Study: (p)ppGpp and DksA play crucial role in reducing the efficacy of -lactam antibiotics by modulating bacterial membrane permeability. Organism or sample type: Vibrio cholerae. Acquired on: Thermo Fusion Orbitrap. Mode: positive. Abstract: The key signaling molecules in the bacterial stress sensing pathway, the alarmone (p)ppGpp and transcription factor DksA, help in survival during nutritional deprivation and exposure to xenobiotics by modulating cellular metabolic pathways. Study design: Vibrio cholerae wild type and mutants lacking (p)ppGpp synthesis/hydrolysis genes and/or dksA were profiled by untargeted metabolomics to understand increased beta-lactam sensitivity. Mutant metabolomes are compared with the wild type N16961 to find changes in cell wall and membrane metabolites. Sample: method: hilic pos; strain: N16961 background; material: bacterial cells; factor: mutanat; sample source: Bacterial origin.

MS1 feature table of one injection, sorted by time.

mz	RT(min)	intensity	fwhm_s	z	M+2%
716.561	2.17	8.7e3	21	-	-
518.317	2.17	7.9e3	14	-	-
288.041	2.17	7.6e3	27	-	-
347.517	2.17	7.5e3	34	-	-
457.518	2.17	6.5e3	12	-	-
158.981	2.17	5.3e3	16	-	-
503.051	2.20	6.0e4	27	-	-
230.047	2.20	5.1e4	25	-	-
728.005	2.20	3.6e4	37	-	-
130.086	2.20	3.3e4	18	-	-
819.074	2.20	2.6e4	25	-	-
196.067	2.20	2.2e4	21	-	-
194.070	2.20	2.1e4	27	-	-
560.528	2.20	1.9e4	32	-	-
823.068	2.20	1.9e4	25	-	-
307.973	2.20	1.7e4	37	-	-
286.044	2.20	1.4e4	27	-	-
469.560	2.20	1.3e4	21	-	-
672.409	2.20	1.1e4	32	-	-
815.079	2.20	1.1e4	21	-	-
452.045	2.20	9.8e3	25	-	-
616.527	2.20	9.5e3	25	-	-
183.035	2.20	8.7e3	25	-	-
284.047	2.20	8.1e3	19	-	-
528.555	2.20	8.0e3	19	-	-
680.993	2.20	7.5e3	28	-	-
578.562	2.20	6.1e3	12	-	-
126.037	2.20	5.5e3	9	-	-
276.108	2.20	5.2e3	7	-	-
658.067	2.23	7.9e4	27	1	-
871.078	2.23	7.2e4	25	-	-
603.066	2.23	5.4e4	25	-	-
442.060	2.23	5.0e4	25	1	-
870.080	2.23	4.9e4	23	-	-
563.524	2.23	4.7e4	35	-	-
88.064	2.23	4.2e4	25	-	-
664.058	2.23	3.8e4	23	-	-
549.065	2.23	3.6e4	21	-	-
723.532	2.23	3.4e4	35	-	-
71.037	2.23	3.1e4	25	-	-
363.553	2.23	3.0e4	16	-	-
980.080	2.23	2.9e4	21	1	78
741.984	2.23	2.7e4	37	-	-
367.548	2.23	2.7e4	21	-	-
312.547	2.23	1.9e4	19	-	-
872.576	2.23	1.9e4	19	-	-
566.519	2.23	1.9e4	28	-	-
551.560	2.23	1.8e4	25	-	-
713.566	2.23	1.8e4	25	-	-
102.128	2.23	1.8e4	71	-	-
310.550	2.23	1.6e4	21	-	-
390.055	2.23	1.3e4	27	-	-
887.534	2.23	1.1e4	30	1	-
199.970	2.23	1.0e4	37	-	-
197.973	2.23	1.0e4	35	-	-
825.064	2.23	8.9e3	21	-	-
422.548	2.23	8.8e3	16	-	-
880.545	2.23	7.9e3	30	-	-
710.571	2.23	7.6e3	23	-	-
290.002	2.23	7.2e3	30	-	-
236.038	2.23	7.1e3	18	-	-
403.515	2.23	6.5e3	16	-	-
309.971	2.23	6.0e3	34	-	-
181.038	2.26	7.3e4	25	-	-
389.057	2.26	7.1e4	25	-	-
232.044	2.26	6.7e4	25	-	-
365.551	2.26	6.3e4	25	-	-
609.057	2.26	6.2e4	25	1	34
418.554	2.26	5.6e4	21	-	-
472.556	2.26	5.4e4	21	-	-
339.049	2.26	5.3e4	25	-	-
364.552	2.26	5.0e4	23	-	-
419.552	2.26	5.0e4	23	-	-
366.549	2.26	5.0e4	21	-	-
471.557	2.26	4.8e4	23	-	-
656.070	2.26	4.6e4	25	-	-
392.052	2.26	4.5e4	21	-	-
473.554	2.26	4.5e4	21	-	-
564.522	2.26	4.3e4	35	-	-
344.041	2.26	4.0e4	23	-	-
450.048	2.26	3.9e4	25	-	-
557.053	2.26	3.6e4	21	-	-
604.065	2.26	3.5e4	23	-	-
561.527	2.26	3.5e4	35	-	-
417.555	2.26	3.3e4	23	-	-
420.551	2.26	3.3e4	19	-	-
565.521	2.26	2.9e4	34	-	-
883.540	2.26	2.8e4	32	1	82
311.549	2.26	2.8e4	18	-	-
337.052	2.26	2.8e4	25	-	-
474.553	2.26	2.7e4	19	1	-
470.558	2.26	2.6e4	23	-	-
725.529	2.26	2.6e4	27	1	-
714.564	2.26	2.5e4	18	1	-
341.045	2.26	2.4e4	19	-	-
394.049	2.26	2.4e4	25	-	-
558.052	2.26	2.3e4	19	-	-
553.557	2.26	2.3e4	18	-	-
873.575	2.26	2.3e4	21	1	67
882.542	2.26	2.2e4	35	-	-
548.066	2.26	2.2e4	23	-	-
554.556	2.26	2.2e4	14	1	32
712.567	2.26	2.2e4	21	-	-
505.048	2.26	2.1e4	25	-	-
817.077	2.26	2.1e4	25	-	-
979.082	2.26	1.9e4	25	-	-
416.557	2.26	1.9e4	11	-	-
313.546	2.26	1.9e4	14	-	-
526.557	2.26	1.9e4	12	-	-
869.081	2.26	1.8e4	16	-	-
978.083	2.26	1.7e4	27	-	-
368.546	2.26	1.3e4	23	-	-
525.559	2.26	1.3e4	19	-	-
711.568	2.26	1.2e4	25	-	-
524.560	2.26	1.2e4	9	-	-
617.525	2.26	1.2e4	27	-	-
654.073	2.26	1.2e4	27	-	-
527.556	2.26	1.1e4	18	-	-
725.050	2.26	1.1e4	21	-	-
484.019	2.26	9.8e3	34	-	-
927.077	2.26	8.6e3	25	-	-
550.562	2.26	8.2e3	20	-	-
314.544	2.26	7.8e3	25	-	-
650.898	2.26	7.1e3	30	-	-
605.562	2.26	7.0e3	14	-	-
362.555	2.26	7.0e3	18	-	-
343.042	2.26	6.6e3	16	-	-
870.579	2.26	6.6e3	19	-	-
925.081	2.26	6.6e3	9	-	-
252.973	2.26	6.2e3	30	-	-
685.568	2.26	5.8e3	11	-	-
495.063	2.29	4.7e4	27	-	-
234.041	2.29	2.9e4	23	-	-
397.045	2.29	2.6e4	25	-	-
821.070	2.29	2.6e4	25	-	-
720.019	2.29	2.2e4	34	-	-
421.549	2.29	1.6e4	25	-	-
666.054	2.29	1.3e4	23	-	-
720.536	2.29	1.2e4	34	-	-
579.561	2.29	1.0e4	11	-	-
429.019	2.29	9.4e3	32	-	-
198.064	2.29	8.8e3	19	-	-
105.090	2.29	8.1e3	23	-	-
613.052	2.29	7.3e3	12	-	-
292.000	2.29	5.9e3	12	-	-
732.996	2.31	1.9e4	39	-	-
411.983	2.31	1.1e4	35	-	-
722.016	2.31	1.1e4	37	-	-
349.514	2.31	1.0e4	35	-	-
259.093	2.31	7.1e3	12	-	-
734.993	2.34	2.5e4	39	-	-
148.043	2.34	2.2e4	7	-	-
316.223	2.34	1.6e4	11	-	-
650.396	2.34	1.3e4	30	-	-
102.055	2.34	1.2e4	5	-	-
173.092	2.34	1.2e4	33	-	-
694.422	2.34	1.1e4	35	2	-
192.052	2.34	9.3e3	14	-	-
187.126	2.34	7.3e3	21	-	-
235.190	2.34	5.2e3	25	-	-
758.920	2.37	6.4e4	7	-	-
258.108	2.37	5.0e4	9	-	-
360.202	2.37	4.6e4	9	-	-
750.932	2.37	3.9e4	7	-	-
779.849	2.37	3.2e4	7	-	-
760.917	2.37	2.7e4	7	-	-
738.951	2.37	2.1e4	11	-	-
398.131	2.37	1.6e4	11	-	-
235.119	2.37	1.4e4	7	-	-
318.316	2.37	1.2e4	7	-	-
434.313	2.37	1.2e4	14	-	-
441.307	2.37	9.6e3	9	-	-
99.081	2.37	7.8e3	71	-	-
72.081	2.37	7.4e3	34	-	-
172.153	2.37	7.3e3	28	-	-
716.435	2.37	7.0e3	14	2	-
287.222	2.37	6.7e3	58	-	-
445.120	2.37	5.3e3	32	-	-
775.855	2.40	6.1e4	7	-	-
777.852	2.40	5.1e4	7	-	-
796.785	2.40	5.0e4	9	-	-
773.858	2.40	4.5e4	7	-	-
798.782	2.40	3.7e4	9	-	-
794.787	2.40	3.5e4	7	-	-
817.714	2.40	3.4e4	9	-	-
819.711	2.40	3.4e4	9	-	-
815.717	2.40	2.5e4	7	-	-
821.708	2.40	2.3e4	9	-	-
838.643	2.40	2.3e4	11	-	-
800.779	2.40	2.3e4	11	-	-
771.861	2.40	2.1e4	7	-	-
780.810	2.40	1.9e4	7	-	-
822.669	2.40	1.5e4	7	-	-
801.740	2.40	1.5e4	9	-	-
216.159	2.40	1.3e4	21	-	-
803.737	2.40	1.2e4	7	-	-
778.814	2.40	1.2e4	7	-	-
813.720	2.40	1.1e4	9	-	-
356.352	2.40	1.1e4	26	-	-
193.108	2.40	1.0e4	12	-	-
679.512	2.40	8.5e3	11	-	-
143.082	2.40	7.9e3	11	-	-
672.911	2.40	7.2e3	16	-	-
738.448	2.40	6.1e3	14	-	-
282.120	2.43	3.1e4	16	-	-
264.755	2.43	2.8e4	34	-	-
396.647	2.43	2.6e4	11	-	-
125.036	2.43	2.6e4	7	-	-
840.640	2.43	2.3e4	7	-	-
188.825	2.43	2.2e4	11	-	-
342.239	2.43	2.0e4	25	-	-
842.638	2.43	1.7e4	7	-	-
119.060	2.43	1.7e4	7	-	-
859.572	2.43	1.6e4	9	-	-
836.646	2.43	1.6e4	7	-	-
340.163	2.43	1.6e4	9	-	-
216.232	2.43	1.5e4	12	-	-
248.222	2.43	1.5e4	11	-	-
248.781	2.43	1.3e4	32	-	-
845.596	2.43	1.2e4	7	-	-
864.528	2.43	1.1e4	7	-	-
866.525	2.43	1.1e4	7	-	-
261.037	2.43	1.0e4	12	-	-
170.854	2.43	1.0e4	21	-	-
841.601	2.43	1.0e4	7	-	-
880.502	2.43	9.8e3	7	-	-
304.743	2.43	8.7e3	30	-	-
266.753	2.43	8.4e3	30	-	-
298.347	2.43	8.1e3	9	-	-
324.711	2.43	8.1e3	28	-	-
546.509	2.43	7.7e3	9	-	-
620.441	2.43	7.7e3	28	-	-
716.523	2.43	7.1e3	46	-	-
248.186	2.43	6.2e3	23	-	-
309.247	2.43	5.9e3	18	-	-
538.244	2.46	6.7e4	9	1	-
262.758	2.46	6.0e4	34	-	-
336.691	2.46	5.7e4	32	-	-
334.693	2.46	3.9e4	34	-	-
338.688	2.46	3.6e4	34	-	-
218.175	2.46	3.5e4	19	-	-
320.717	2.46	3.3e4	35	-	-
246.784	2.46	3.0e4	34	-	-
186.828	2.46	2.7e4	35	-	-
322.714	2.46	2.4e4	11	-	-
318.720	2.46	2.3e4	12	-	-
138.055	2.46	1.4e4	7	-	-
475.954	2.46	1.4e4	25	-	-
488.551	2.46	1.3e4	34	-	-
414.618	2.46	1.2e4	42	-	-
378.675	2.46	1.2e4	7	-	-
847.446	2.46	1.0e4	16	-	-
560.486	2.46	9.7e3	37	-	-
457.400	2.46	9.4e3	9	-	-
410.900	2.46	9.1e3	11	-	-
414.215	2.46	8.8e3	30	-	-
587.861	2.46	7.8e3	26	-	-
721.507	2.46	7.7e3	12	-	-
195.113	2.46	6.9e3	9	-	-
384.163	2.46	6.9e3	25	-	-
118.123	2.46	6.4e3	79	-	-
213.160	2.46	6.4e3	12	-	-
634.418	2.46	6.2e3	25	-	-
477.952	2.46	6.2e3	23	-	-
437.194	2.46	6.1e3	14	-	-
585.863	2.46	5.9e3	9	-	-
330.337	2.49	4.4e4	21	1	-
470.579	2.49	2.8e4	30	-	-
365.069	2.49	2.7e4	28	-	-
412.321	2.49	1.8e4	7	-	-
290.284	2.49	1.4e4	9	-	-
408.902	2.49	9.2e3	7	-	-
461.273	2.49	7.4e3	25	-	-
326.038	2.49	7.3e3	16	-	-
280.162	2.49	6.3e3	25	-	-
131.082	2.49	5.9e3	21	-	-
284.331	2.52	5.3e4	11	1	-
121.086	2.52	4.3e4	136	-	-
152.057	2.52	3.7e4	30	-	-
380.825	2.52	2.1e4	18	-	-
472.577	2.52	1.5e4	28	-	-
439.995	2.52	1.3e4	25	-	-
327.107	2.52	1.0e4	25	-	-
137.025	2.52	1.0e4	11	-	-
564.786	2.52	8.8e3	21	-	-
230.248	2.52	7.0e3	16	-	-
181.083	2.52	6.4e3	16	-	-
502.265	2.52	5.8e3	12	-	-
184.181	2.52	5.6e3	21	-	-
295.066	2.55	5.4e4	19	1	-
170.092	2.55	5.4e4	19	-	-
340.991	2.55	4.7e4	19	-	-
244.264	2.55	4.2e4	12	-	-
430.898	2.55	4.2e4	21	-	-
312.326	2.55	3.7e4	11	-	-
312.044	2.55	2.5e4	16	-	-
348.092	2.55	2.2e4	26	-	-
642.866	2.55	1.7e4	14	-	-
110.035	2.55	1.4e4	19	-	-
500.104	2.55	1.3e4	18	-	-
245.267	2.55	1.2e4	7	-	-
514.986	2.55	9.6e3	16	-	-
396.919	2.55	8.5e3	18	-	-
499.338	2.55	8.0e3	9	-	-
293.175	2.55	7.2e3	26	-	-
364.852	2.55	7.0e3	12	-	-
100.076	2.55	6.1e3	21	-	-
136.105	2.55	6.0e3	18	-	-
175.999	2.58	6.5e4	18	-	-
358.963	2.58	5.7e4	19	-	-
306.869	2.58	4.6e4	7	-	-
272.186	2.58	3.4e4	11	-	-
477.006	2.58	2.6e4	7	-	-
460.269	2.58	2.2e4	16	-	-
308.866	2.58	2.2e4	9	-	-
137.031	2.58	2.0e4	12	-	-
396.800	2.58	1.9e4	19	-	-
320.989	2.58	1.7e4	19	-	-
137.473	2.58	1.6e4	14	-	-
137.061	2.58	1.6e4	16	-	-
258.170	2.58	1.5e4	28	-	-
136.621	2.58	1.5e4	14	-	-
222.977	2.58	1.5e4	7	-	-
324.864	2.58	1.4e4	18	-	-
290.895	2.58	1.3e4	7	-	-
137.140	2.58	1.1e4	7	-	-
626.868	2.58	8.9e3	7	-	-
511.931	2.58	7.2e3	19	-	-
160.025	2.58	6.1e3	12	-	-
123.092	2.58	5.3e3	30	-	-
196.984	2.61	5.7e4	18	-	-
137.065	2.61	3.3e4	16	-	-
137.026	2.61	2.8e4	14	-	-
551.250	2.61	2.4e4	14	1	-
444.929	2.61	1.7e4	16	-	-
313.038	2.61	1.7e4	16	-	-
416.921	2.61	1.3e4	18	-	-
592.794	2.61	1.2e4	16	-	-
644.864	2.61	1.0e4	14	-	-
222.020	2.61	1.0e4	16	-	-
662.476	2.61	7.0e3	35	-	-
528.691	2.61	5.6e3	18	-	-
181.028	2.64	5.5e4	46	-	-
398.797	2.64	2.3e4	16	-	-
382.823	2.64	2.3e4	19	-	-
460.903	2.64	2.0e4	16	-	-
676.965	2.64	1.9e4	16	-	-
342.989	2.64	1.9e4	18	-	-
442.931	2.64	1.9e4	16	-	-
322.867	2.64	1.8e4	16	-	-
414.924	2.64	1.8e4	19	-	-
366.064	2.64	1.7e4	26	-	-
640.869	2.64	1.5e4	16	-	-
114.066	2.64	1.5e4	21	-	-
660.991	2.64	8.3e3	11	-	-
175.030	2.64	8.2e3	16	-	-
200.023	2.64	6.9e3	30	-	-
250.105	2.64	6.7e3	9	-	-
177.997	2.64	6.4e3	12	-	-
454.877	2.64	6.4e3	18	-	-
691.510	2.64	6.3e3	32	-	-
140.002	2.67	5.0e4	46	-	-
432.895	2.67	3.5e4	21	-	-
458.905	2.67	2.6e4	16	-	-
166.951	2.67	2.1e4	9	-	-
119.035	2.67	1.8e4	18	-	-
188.092	2.67	1.5e4	11	-	-
422.349	2.67	1.4e4	7	-	-
184.064	2.67	1.3e4	16	-	-
434.893	2.67	1.2e4	21	-	-
530.688	2.67	1.1e4	16	-	-
601.035	2.67	1.1e4	12	-	-
137.141	2.67	1.1e4	12	-	-
504.831	2.67	1.1e4	18	-	-
274.081	2.67	1.1e4	16	-	-
590.797	2.67	9.0e3	12	-	-
378.947	2.67	8.7e3	18	-	-
490.854	2.67	8.7e3	18	-	-
482.559	2.67	8.0e3	28	-	-
452.880	2.67	8.0e3	18	-	-
608.768	2.67	7.9e3	14	-	-
656.690	2.67	7.4e3	21	-	-
191.049	2.67	7.3e3	7	-	-
250.130	2.67	7.1e3	14	-	-
678.962	2.67	6.0e3	14	-	-
331.125	2.70	7.9e4	9	1	-
437.998	2.70	2.9e4	25	-	-
674.967	2.70	2.7e4	18	-	-
407.037	2.70	1.8e4	7	-	-
394.921	2.70	1.6e4	21	-	-
580.760	2.70	1.5e4	19	-	-
506.828	2.70	1.4e4	21	-	-
468.272	2.70	1.4e4	18	-	-
454.605	2.70	1.3e4	41	-	-
384.820	2.70	1.3e4	14	-	-
508.825	2.70	1.1e4	16	-	-
658.994	2.70	1.1e4	16	-	-
400.794	2.70	1.1e4	18	-	-
402.021	2.70	9.1e3	23	-	-
546.662	2.70	8.5e3	14	-	-
